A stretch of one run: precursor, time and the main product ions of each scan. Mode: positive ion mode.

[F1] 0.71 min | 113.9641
1. 72.938  100
2. 90.948  18
3. 113.964  14

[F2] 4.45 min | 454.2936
1. 71.050  8
2. 90.071  5
3. 97.065  21
4. 99.045  10
5. 101.040  6
6. 101.060  9
7. 123.081  9
8. 454.294  100

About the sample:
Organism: Homo sapiens
Mass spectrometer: Q Exactive
Study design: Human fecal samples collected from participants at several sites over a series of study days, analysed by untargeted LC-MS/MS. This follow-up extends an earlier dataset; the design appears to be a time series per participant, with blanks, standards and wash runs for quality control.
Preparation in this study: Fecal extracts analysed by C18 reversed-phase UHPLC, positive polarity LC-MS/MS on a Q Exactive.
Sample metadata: material: feces; method: C18 RP-UHPLC, positive LC-MS/MS, Q Exactive; time: day 05
Study: SEED - Hyperbaric Follow-Up Nov 2020
Repository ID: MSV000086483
